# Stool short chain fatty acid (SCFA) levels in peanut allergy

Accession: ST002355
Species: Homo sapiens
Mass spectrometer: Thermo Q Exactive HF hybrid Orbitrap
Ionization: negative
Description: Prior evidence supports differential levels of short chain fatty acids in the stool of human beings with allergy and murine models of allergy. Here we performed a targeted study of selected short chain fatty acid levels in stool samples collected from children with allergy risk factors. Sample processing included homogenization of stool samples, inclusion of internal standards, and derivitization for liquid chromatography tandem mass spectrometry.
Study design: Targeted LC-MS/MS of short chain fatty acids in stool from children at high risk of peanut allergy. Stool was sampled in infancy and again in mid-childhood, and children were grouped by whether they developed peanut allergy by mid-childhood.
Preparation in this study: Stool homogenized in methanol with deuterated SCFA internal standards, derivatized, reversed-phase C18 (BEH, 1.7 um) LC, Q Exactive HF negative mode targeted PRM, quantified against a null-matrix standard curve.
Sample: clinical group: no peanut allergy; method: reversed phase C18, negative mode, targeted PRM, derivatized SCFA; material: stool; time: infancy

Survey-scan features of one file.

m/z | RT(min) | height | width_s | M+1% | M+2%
207.9338 | 5.90 | 2.8e4 | 7 | - | -
196.0569 | 5.90 | 2.5e4 | 3 | - | -
277.0095 | 5.90 | 2.4e4 | 5 | - | -
214.0386 | 5.90 | 2.0e4 | 2 | - | -
266.0672 | 5.90 | 1.9e4 | 2 | - | -
191.9457 | 5.90 | 2.7e4 | 60 | - | -
235.9443 | 5.90 | 2.6e4 | 125 | - | -
150.9460 | 5.90 | 2.5e4 | 76 | - | -
200.1658 | 5.90 | 2.5e4 | 4 | - | -
213.0706 | 5.90 | 2.4e4 | 6 | - | -
302.1009 | 5.90 | 2.2e4 | 3 | - | -
153.0629 | 5.90 | 1.9e4 | 3 | - | -
187.0387 | 5.90 | 1.8e4 | 8 | - | -
154.8976 | 5.90 | 1.6e4 | 7 | - | -
178.0196 | 5.90 | 1.6e4 | 3 | - | -
243.0813 | 5.91 | 4.7e4 | 6 | - | -
154.0692 | 5.91 | 4.5e4 | 6 | - | -
343.0065 | 5.91 | 4.2e4 | 6 | - | -
203.3272 | 5.91 | 3.0e4 | 3 | - | -
164.8353 | 5.91 | 1.8e4 | 6 | - | -
209.8816 | 5.91 | 1.7e4 | 2 | - | -
226.0499 | 5.91 | 1.7e4 | 2 | - | -
197.8116 | 5.91 | 1.6e4 | 2 | - | -
206.5668 | 5.91 | 1.5e4 | 2 | - | -
182.9210 | 5.91 | 4.7e4 | 5 | - | -
290.9480 | 5.91 | 4.6e4 | 6 | - | -
293.9669 | 5.91 | 4.3e4 | 6 | - | -
308.0377 | 5.91 | 3.9e4 | 6 | - | -
389.1220 | 5.91 | 3.9e4 | 5 | - | -
163.9073 | 5.91 | 3.5e4 | 13 | - | -
167.0203 | 5.91 | 3.3e4 | 198 | - | -
168.9886 | 5.91 | 3.1e4 | 13 | - | -
208.9341 | 5.91 | 2.8e4 | 21 | - | -
174.8865 | 5.91 | 2.5e4 | 26 | - | -
300.9966 | 5.91 | 2.3e4 | 5 | - | -
328.9511 | 5.91 | 2.1e4 | 5 | - | -
241.0103 | 5.91 | 2.1e4 | 3 | - | -
431.1361 | 5.91 | 2.0e4 | 3 | - | -
425.0989 | 5.91 | 1.9e4 | 2 | - | -
300.9024 | 5.91 | 1.8e4 | 19 | - | -
299.0012 | 5.92 | 4.8e4 | 8 | - | -
321.9409 | 5.92 | 4.4e4 | 6 | - | -
311.0566 | 5.92 | 4.3e4 | 6 | - | -
179.0694 | 5.92 | 4.0e4 | 6 | - | -
393.1492 | 5.92 | 3.6e4 | 4 | - | -
286.0875 | 5.92 | 3.3e4 | 5 | - | -
303.9956 | 5.92 | 3.1e4 | 4 | - | -
171.9570 | 5.92 | 2.7e4 | 10 | - | -
300.9767 | 5.92 | 2.7e4 | 7 | - | -
199.8989 | 5.92 | 2.4e4 | 14 | - | -
338.0043 | 5.92 | 2.4e4 | 3 | - | -
294.8703 | 5.92 | 1.9e4 | 19 | - | -
240.0625 | 5.92 | 4.7e4 | 6 | - | -
426.1021 | 5.92 | 3.4e4 | 6 | - | -
279.0736 | 5.92 | 2.3e4 | 7 | - | -
246.8864 | 5.92 | 1.8e4 | 19 | - | -
292.0248 | 5.93 | 5.0e4 | 7 | - | -
320.9191 | 5.93 | 4.2e4 | 4 | - | -
308.0503 | 5.93 | 4.0e4 | 2 | - | -
311.0691 | 5.93 | 3.4e4 | 4 | - | -
292.9458 | 5.93 | 3.4e4 | 5 | - | -
428.1174 | 5.93 | 3.3e4 | 5 | - | -
331.9700 | 5.93 | 2.7e4 | 7 | - | -
227.7934 | 5.93 | 2.7e4 | 12 | - | -
226.9946 | 5.93 | 2.5e4 | 7 | - | -
226.9272 | 5.93 | 2.4e4 | 5 | - | -
200.0826 | 5.93 | 2.4e4 | 8 | - | -
184.9180 | 5.93 | 2.2e4 | 4 | - | -
429.1206 | 5.93 | 1.9e4 | 4 | - | -
227.9667 | 5.93 | 1.8e4 | 7 | - | -
217.9617 | 5.93 | 1.8e4 | 4 | - | -
295.9823 | 5.93 | 5.1e4 | 7 | - | -
283.0952 | 5.93 | 4.3e4 | 8 | - | -
186.0666 | 5.93 | 3.9e4 | 2 | - | -
287.0901 | 5.93 | 3.8e4 | 7 | - | -
268.0953 | 5.93 | 3.5e4 | 8 | - | -
328.1167 | 5.93 | 3.3e4 | 9 | - | -
281.1085 | 5.93 | 3.2e4 | 6 | - | -
315.1215 | 5.93 | 2.9e4 | 10 | - | -
282.0925 | 5.93 | 2.7e4 | 5 | - | -
334.9855 | 5.93 | 2.7e4 | 3 | - | -
171.0305 | 5.93 | 2.7e4 | 5 | - | -
276.0740 | 5.93 | 2.5e4 | 9 | - | -
153.0492 | 5.93 | 2.5e4 | 12 | - | -
163.0258 | 5.93 | 2.4e4 | 6 | - | -
297.9778 | 5.93 | 2.1e4 | 5 | - | -
226.0831 | 5.94 | 5.1e4 | 8 | - | -
256.0840 | 5.94 | 4.6e4 | 5 | - | -
282.1111 | 5.94 | 4.5e4 | 2 | - | -
263.0899 | 5.94 | 4.3e4 | 5 | - | -
227.0683 | 5.94 | 3.8e4 | 5 | - | -
339.9876 | 5.94 | 3.7e4 | 6 | - | -
330.0948 | 5.94 | 3.7e4 | 5 | - | -
204.0774 | 5.94 | 3.6e4 | 8 | - | -
201.0413 | 5.94 | 3.5e4 | 5 | - | -
165.0661 | 5.94 | 3.1e4 | 5 | - | -
305.1006 | 5.94 | 3.1e4 | 13 | - | -
254.1047 | 5.94 | 2.8e4 | 8 | - | -
330.1324 | 5.94 | 2.6e4 | 3 | - | -
245.0680 | 5.94 | 2.3e4 | 4 | - | -
199.0384 | 5.94 | 2.1e4 | 9 | - | -
240.0736 | 5.94 | 2.0e4 | 2 | - | -
183.0880 | 5.94 | 2.0e4 | 3 | - | -
167.0647 | 5.94 | 1.9e4 | 13 | - | -
319.1161 | 5.94 | 1.9e4 | 2 | - | -
247.0948 | 5.94 | 4.8e4 | 9 | - | -
202.0384 | 5.94 | 4.6e4 | 9 | - | -
192.0523 | 5.94 | 3.9e4 | 6 | - | -
241.0497 | 5.94 | 2.9e4 | 9 | - | -
215.0338 | 5.94 | 2.7e4 | 4 | - | -
224.0867 | 5.94 | 2.6e4 | 8 | - | -
289.9370 | 5.94 | 2.5e4 | 10 | - | -
175.0272 | 5.94 | 2.3e4 | 4 | - | -
222.0518 | 5.94 | 2.2e4 | 2 | - | -
206.1041 | 5.94 | 2.1e4 | 6 | - | -
229.0575 | 5.94 | 1.5e4 | 1 | - | -
301.1056 | 5.95 | 4.4e4 | 5 | - | -
210.0514 | 5.95 | 4.3e4 | 9 | - | -
277.1056 | 5.95 | 3.8e4 | 4 | - | -
283.0685 | 5.95 | 3.2e4 | 5 | - | -
161.0348 | 5.95 | 2.7e4 | 4 | - | -
317.1005 | 5.95 | 2.7e4 | 5 | - | -
181.0513 | 5.95 | 2.6e4 | 7 | - | -
285.9536 | 5.95 | 2.5e4 | 4 | - | -
191.1071 | 5.95 | 2.3e4 | 3 | - | -
205.8667 | 5.95 | 2.2e4 | 10 | - | -
233.0340 | 5.95 | 4.6e4 | 6 | - | -
150.0187 | 5.95 | 2.3e4 | 5 | - | -
295.9646 | 5.95 | 2.2e4 | 1 | - | -
234.0494 | 5.95 | 2.2e4 | 5 | - | -
188.2235 | 5.95 | 2.2e4 | 6 | - | -
191.1078 | 5.95 | 2.2e4 | 4 | - | -
234.9116 | 5.95 | 2.2e4 | 9 | - | -
254.9170 | 5.95 | 1.7e4 | 3 | - | -
342.1323 | 5.95 | 1.6e4 | 4 | - | -
253.0844 | 5.96 | 4.7e4 | 6 | - | -
156.9746 | 5.96 | 3.3e4 | 8 | - | -
269.0795 | 5.96 | 3.1e4 | 4 | - | -
180.9574 | 5.96 | 3.0e4 | 9 | - | -
151.0252 | 5.96 | 2.5e4 | 2 | - | -
261.0744 | 5.96 | 2.3e4 | 3 | - | -
324.1217 | 5.96 | 2.2e4 | 6 | - | -
208.0360 | 5.96 | 1.7e4 | 19 | - | -
162.0494 | 5.97 | 2.0e4 | 4 | - | -
242.0682 | 5.97 | 5.2e4 | 2 | - | -
188.0459 | 5.97 | 5.1e4 | 5 | - | -
156.0558 | 5.97 | 5.0e4 | 5 | - | -
257.0792 | 5.97 | 4.8e4 | 13 | - | -
216.0521 | 5.97 | 4.8e4 | 1 | - | -
269.1158 | 5.97 | 4.7e4 | 6 | - | -
264.1104 | 5.97 | 4.7e4 | 3 | - | -
276.1103 | 5.97 | 4.6e4 | 4 | - | -
247.0836 | 5.97 | 4.5e4 | 7 | - | -
286.1060 | 5.97 | 4.4e4 | 6 | - | -
256.0952 | 5.97 | 4.4e4 | 2 | - | -
222.0994 | 5.97 | 4.4e4 | 3 | - | -
223.0734 | 5.97 | 4.3e4 | 2 | - | -
174.0301 | 5.97 | 4.1e4 | 5 | - | -
261.1106 | 5.97 | 4.0e4 | 5 | - | -
280.1052 | 5.97 | 3.9e4 | 6 | - | -
182.0467 | 5.97 | 3.9e4 | 7 | - | -
238.0944 | 5.97 | 3.8e4 | 7 | - | -
198.0874 | 5.97 | 3.8e4 | 4 | - | -
179.0455 | 5.97 | 3.5e4 | 6 | - | -
162.0413 | 5.97 | 3.5e4 | 5 | - | -
180.0602 | 5.97 | 3.2e4 | 3 | - | -
284.0898 | 5.97 | 3.1e4 | 5 | - | -
160.0701 | 5.97 | 3.1e4 | 3 | - | -
258.1109 | 5.97 | 3.1e4 | 2 | - | -
261.0994 | 5.97 | 3.1e4 | 3 | - | -
234.0631 | 5.97 | 3.0e4 | 8 | - | -
241.0942 | 5.97 | 2.9e4 | 5 | - | -
158.0562 | 5.97 | 2.8e4 | 11 | - | -
235.0947 | 5.97 | 2.7e4 | 8 | - | -
299.1263 | 5.97 | 2.7e4 | 8 | - | -
246.0632 | 5.97 | 2.7e4 | 13 | - | -
165.0297 | 5.97 | 2.7e4 | 5 | - | -
184.0357 | 5.97 | 2.7e4 | 4 | - | -
220.0724 | 5.97 | 2.7e4 | 5 | - | -
293.1007 | 5.97 | 2.7e4 | 12 | - | -
284.1266 | 5.97 | 2.6e4 | 3 | - | -
203.0763 | 5.97 | 2.5e4 | 6 | - | -
319.1162 | 5.97 | 2.5e4 | 5 | - | -
302.1009 | 5.97 | 2.5e4 | 2 | - | -
186.0419 | 5.97 | 2.5e4 | 10 | - | -
316.1165 | 5.97 | 2.4e4 | 13 | - | -
286.0948 | 5.97 | 2.4e4 | 6 | - | -
331.1164 | 5.97 | 2.3e4 | 2 | - | -
161.0548 | 5.97 | 2.3e4 | 13 | - | -
243.0887 | 5.97 | 2.3e4 | 14 | - | -
307.1164 | 5.97 | 2.2e4 | 5 | - | -
283.1056 | 5.97 | 2.2e4 | 3 | - | -
252.1103 | 5.97 | 2.2e4 | 8 | - | -
313.1059 | 5.97 | 2.2e4 | 7 | - | -
267.0739 | 5.97 | 2.2e4 | 3 | - | -
226.0499 | 5.97 | 2.2e4 | 4 | - | -
242.0786 | 5.97 | 2.2e4 | 2 | - | -
351.1327 | 5.97 | 2.1e4 | 2 | - | -
314.1011 | 5.97 | 2.1e4 | 4 | - | -
176.0934 | 5.97 | 2.0e4 | 9 | - | -
272.0793 | 5.97 | 2.0e4 | 15 | - | -
269.0895 | 5.97 | 1.9e4 | 6 | - | -
186.0435 | 5.97 | 1.9e4 | 8 | - | -
192.0605 | 5.97 | 1.9e4 | 3 | - | -
275.1265 | 5.97 | 1.8e4 | 3 | - | -
185.0559 | 5.98 | 4.1e4 | 5 | - | -
288.1104 | 5.98 | 3.1e4 | 5 | - | -
260.1154 | 5.98 | 2.9e4 | 11 | - | -
226.9946 | 5.98 | 2.4e4 | 7 | - | -
304.1055 | 5.98 | 2.3e4 | 4 | - | -
205.0837 | 5.98 | 1.9e4 | 3 | - | -
330.1323 | 5.98 | 1.7e4 | 9 | - | -
173.0826 | 5.99 | 4.3e4 | 2 | - | -
305.0643 | 5.99 | 2.8e4 | 5 | - | -
150.9460 | 5.99 | 2.3e4 | 130 | - | -
206.1043 | 5.99 | 1.8e4 | 18 | - | -
291.0850 | 5.99 | 1.8e4 | 7 | - | -
291.1214 | 5.99 | 2.7e4 | 12 | - | -
182.9210 | 6.00 | 3.6e4 | 6 | - | -
187.9282 | 6.00 | 1.6e4 | 17 | - | -
160.8919 | 6.00 | 1.2e4 | 3 | - | -
208.9342 | 6.01 | 2.9e4 | 81 | - | -
182.8994 | 6.01 | 1.5e4 | 8 | - | -
328.9040 | 6.01 | 1.4e4 | 19 | - | -
237.8879 | 6.01 | 1.2e4 | 4 | - | -
201.8014 | 6.01 | 1.1e4 | 2 | - | -
200.9647 | 6.01 | 1.1e4 | 1 | - | -
174.9967 | 6.01 | 1.1e4 | 2 | - | -
170.8701 | 6.02 | 2.0e4 | 23 | - | -
165.0549 | 6.02 | 1.8e4 | 4 | - | -
306.9193 | 6.02 | 1.6e4 | 5 | - | -
243.9469 | 6.02 | 1.4e4 | 16 | - | -
294.0847 | 6.02 | 1.5e4 | 2 | - | -
321.1218 | 6.02 | 1.5e4 | 3 | - | -
238.0581 | 6.02 | 1.4e4 | 2 | - | -
209.9350 | 6.02 | 1.2e4 | 1 | - | -
194.9269 | 6.02 | 1.1e4 | 2 | - | -
222.0882 | 6.04 | 2.2e4 | 12 | - | -
220.0725 | 6.04 | 1.9e4 | 10 | - | -
331.1164 | 6.04 | 1.6e4 | 7 | - | -
325.1169 | 6.04 | 1.6e4 | 7 | - | -
272.1156 | 6.04 | 1.6e4 | 10 | - | -
221.0789 | 6.04 | 1.6e4 | 2 | - | -
342.1322 | 6.04 | 1.3e4 | 2 | - | -
245.0680 | 6.04 | 1.3e4 | 2 | - | -
199.0387 | 6.05 | 1.6e4 | 11 | - | -
209.1040 | 6.05 | 1.3e4 | 7 | - | -
242.0786 | 6.05 | 1.5e4 | 5 | - | -
151.0253 | 6.05 | 1.5e4 | 9 | - | -
313.1170 | 6.05 | 1.3e4 | 9 | - | -
180.0520 | 6.05 | 1.2e4 | 3 | - | -
355.1277 | 6.05 | 1.2e4 | 3 | - | -
261.8511 | 6.05 | 1.2e4 | 6 | - | -
252.0994 | 6.06 | 3.6e4 | 7 | - | -
182.9210 | 6.06 | 2.0e4 | 4 | - | -
286.0949 | 6.06 | 1.4e4 | 13 | - | -
156.0770 | 6.06 | 1.3e4 | 2 | - | -
192.0603 | 6.06 | 1.3e4 | 4 | - | -
174.9144 | 6.06 | 1.1e4 | 2 | - | -
262.9119 | 6.06 | 2.2e4 | 67 | - | -
233.9846 | 6.06 | 1.3e4 | 3 | - | -
214.1095 | 6.06 | 1.3e4 | 2 | - | -
227.0937 | 6.06 | 1.1e4 | 2 | - | -
156.8943 | 6.06 | 1.1e4 | 2 | - | -
181.0515 | 6.07 | 1.4e4 | 4 | - | -
187.0723 | 6.07 | 1.6e4 | 37 | - | -
160.0701 | 6.07 | 1.3e4 | 7 | - | -
209.9351 | 6.07 | 1.1e4 | 2 | - | -
215.0339 | 6.08 | 1.3e4 | 3 | - | -
172.0716 | 6.08 | 1.3e4 | 3 | - | -
217.9616 | 6.08 | 1.2e4 | 3 | - | -
294.1211 | 6.08 | 1.2e4 | 3 | - | -
215.0779 | 6.08 | 1.1e4 | 2 | - | -
236.1152 | 6.08 | 1.0e4 | 1 | - | -
194.0930 | 6.08 | 1.2e4 | 7 | - | -
304.1166 | 6.09 | 1.4e4 | 4 | - | -
230.0783 | 6.09 | 1.3e4 | 2 | - | -
175.0272 | 6.09 | 1.1e4 | 3 | - | -
265.0846 | 6.09 | 1.1e4 | 3 | - | -
189.1319 | 6.10 | 1.6e4 | 3 | - | -
211.0469 | 6.10 | 1.4e4 | 8 | - | -
283.1057 | 6.10 | 1.4e4 | 3 | - | -
314.1375 | 6.10 | 1.2e4 | 3 | - | -
249.0631 | 6.11 | 1.5e4 | 4 | - | -
244.0950 | 6.11 | 1.5e4 | 8 | - | -
269.0894 | 6.11 | 1.3e4 | 14 | - | -
266.1162 | 6.11 | 1.1e4 | 3 | - | -
290.1009 | 6.11 | 1.1e4 | 4 | - | -
269.0795 | 6.12 | 2.1e4 | 19 | - | -
221.0790 | 6.12 | 1.8e4 | 12 | - | -
279.0848 | 6.12 | 1.7e4 | 9 | - | -
339.1325 | 6.12 | 1.6e4 | 7 | - | -
277.0944 | 6.12 | 1.6e4 | 9 | - | -
314.1011 | 6.12 | 1.6e4 | 11 | - | -
249.0741 | 6.12 | 1.5e4 | 2 | - | -
188.0661 | 6.12 | 1.5e4 | 6 | - | -
240.1001 | 6.12 | 1.4e4 | 9 | - | -
268.0843 | 6.12 | 1.3e4 | 4 | - | -
172.0713 | 6.12 | 1.3e4 | 4 | - | -
258.1109 | 6.12 | 1.3e4 | 6 | - | -
332.1116 | 6.12 | 1.3e4 | 3 | - | -
227.0937 | 6.12 | 1.2e4 | 2 | - | -
340.1166 | 6.12 | 1.2e4 | 7 | - | -
284.1268 | 6.12 | 1.2e4 | 3 | - | -
194.1045 | 6.12 | 1.1e4 | 2 | - | -
191.9285 | 6.12 | 1.6e4 | 38 | - | -
238.0580 | 6.13 | 1.3e4 | 7 | - | -
178.0808 | 6.13 | 1.3e4 | 13 | - | -
309.1220 | 6.13 | 1.2e4 | 3 | - | -
291.8839 | 6.14 | 1.0e4 | 3 | - | -
246.9421 | 6.14 | 1.9e4 | 18 | - | -
211.0622 | 6.14 | 1.4e4 | 7 | - | -
299.0901 | 6.14 | 1.3e4 | 11 | - | -
172.8672 | 6.14 | 1.0e4 | 5 | - | -
182.9211 | 6.15 | 2.4e4 | 5 | - | -
191.9312 | 6.15 | 2.2e4 | 40 | - | -
200.9971 | 6.15 | 1.2e4 | 2 | - | -
240.9286 | 6.15 | 1.0e4 | 3 | - | -
384.9357 | 6.15 | 1.0e4 | 2 | - | -
340.0817 | 6.15 | 1.3e4 | 2 | - | -
331.9327 | 6.15 | 1.3e4 | 3 | - | -
172.0714 | 6.15 | 1.2e4 | 5 | - | -
159.8930 | 6.15 | 1.0e4 | 3 | - | -
217.9616 | 6.16 | 1.4e4 | 10 | - | -
163.0255 | 6.16 | 1.4e4 | 3 | - | -
190.8879 | 6.16 | 1.0e4 | 6 | - | -
329.1016 | 6.16 | 1.3e4 | 2 | - | -
163.9405 | 6.16 | 1.1e4 | 5 | - | -
321.1220 | 6.16 | 1.0e4 | 2 | - | -
201.8016 | 6.16 | 1.0e4 | 2 | - | -
174.9144 | 6.17 | 1.1e4 | 3 | - | -
164.8353 | 6.18 | 1.2e4 | 4 | - | -
198.9968 | 6.18 | 1.1e4 | 2 | - | -
182.9208 | 6.18 | 2.2e4 | 2 | - | -
304.1054 | 6.18 | 1.7e4 | 10 | - | -
209.1040 | 6.18 | 1.6e4 | 6 | - | -
276.0740 | 6.18 | 1.5e4 | 6 | - | -
291.0850 | 6.18 | 1.5e4 | 7 | - | -
182.0929 | 6.18 | 1.3e4 | 4 | - | -
194.0929 | 6.18 | 1.3e4 | 6 | - | -
342.1323 | 6.18 | 1.3e4 | 2 | - | -
215.0339 | 6.18 | 1.3e4 | 2 | - | -
179.0648 | 6.18 | 1.2e4 | 2 | - | -
152.0014 | 6.18 | 1.2e4 | 4 | - | -
330.1323 | 6.18 | 1.2e4 | 7 | - | -
275.1265 | 6.18 | 1.2e4 | 4 | - | -
156.0770 | 6.18 | 1.1e4 | 5 | - | -
325.1169 | 6.18 | 1.1e4 | 4 | - | -
344.1117 | 6.18 | 1.0e4 | 3 | - | -
234.1579 | 6.19 | 1.1e4 | 5 | - | -
174.9966 | 6.19 | 1.1e4 | 2 | - | -
163.8966 | 6.19 | 1.3e4 | 10 | - | -
194.0453 | 6.20 | 1.6e4 | 17 | - | -
493.2687 | 6.20 | 1.4e4 | 2 | - | -
284.1267 | 6.20 | 1.2e4 | 3 | - | -
265.9107 | 6.20 | 2.2e4 | 63 | - | -
201.8016 | 6.20 | 1.2e4 | 4 | - | -
265.1308 | 6.21 | 1.9e4 | 5 | - | -
267.9089 | 6.21 | 9.9e3 | 4 | - | -
180.0601 | 6.21 | 1.6e4 | 8 | - | -
267.1103 | 6.21 | 1.6e4 | 6 | - | -
181.0514 | 6.21 | 1.5e4 | 3 | - | -
264.1005 | 6.21 | 1.4e4 | 8 | - | -
251.1051 | 6.21 | 1.0e4 | 3 | - | -
291.8839 | 6.21 | 1.0e4 | 2 | - | -
292.8726 | 6.22 | 1.2e4 | 8 | - | -
151.0253 | 6.22 | 1.2e4 | 6 | - | -
174.9144 | 6.22 | 1.1e4 | 2 | - | -
309.8703 | 6.22 | 1.1e4 | 4 | - | -
283.1057 | 6.22 | 9.9e3 | 3 | - | -
156.8943 | 6.22 | 1.2e4 | 4 | - | -
205.0840 | 6.22 | 1.4e4 | 8 | - | -
182.8994 | 6.23 | 1.3e4 | 29 | - | -
265.8511 | 6.23 | 1.3e4 | 7 | - | -
264.9346 | 6.23 | 9.8e3 | 7 | - | -
307.8562 | 6.23 | 2.1e4 | 64 | - | -
194.9269 | 6.23 | 1.2e4 | 5 | - | -
331.9327 | 6.23 | 1.1e4 | 4 | - | -
161.0555 | 6.24 | 1.4e4 | 3 | - | -
164.8353 | 6.24 | 1.3e4 | 5 | - | -
266.1162 | 6.24 | 1.1e4 | 5 | - | -
337.1164 | 6.24 | 1.3e4 | 7 | - | -
279.1002 | 6.24 | 1.2e4 | 2 | - | -
161.0550 | 6.24 | 1.1e4 | 2 | - | -
200.9649 | 6.24 | 1.1e4 | 3 | - | -
212.9826 | 6.24 | 1.1e4 | 3 | - | -
259.8162 | 6.24 | 1.0e4 | 3 | - | -
322.8870 | 6.25 | 1.1e4 | 6 | - | -
174.9965 | 6.25 | 1.2e4 | 2 | - | -
163.9405 | 6.25 | 1.0e4 | 6 | - | -
233.9846 | 6.26 | 1.3e4 | 9 | - | -
211.0624 | 6.26 | 1.3e4 | 2 | - | -
245.0681 | 6.26 | 1.1e4 | 2 | - | -
229.0578 | 6.26 | 9.9e3 | 5 | - | -
292.8727 | 6.26 | 1.3e4 | 10 | - | -
315.1215 | 6.26 | 1.7e4 | 24 | - | -
261.0742 | 6.26 | 1.4e4 | 5 | - | -
251.9953 | 6.26 | 1.3e4 | 14 | - | -
313.1060 | 6.26 | 1.3e4 | 5 | - | -
241.0499 | 6.26 | 1.2e4 | 2 | - | -
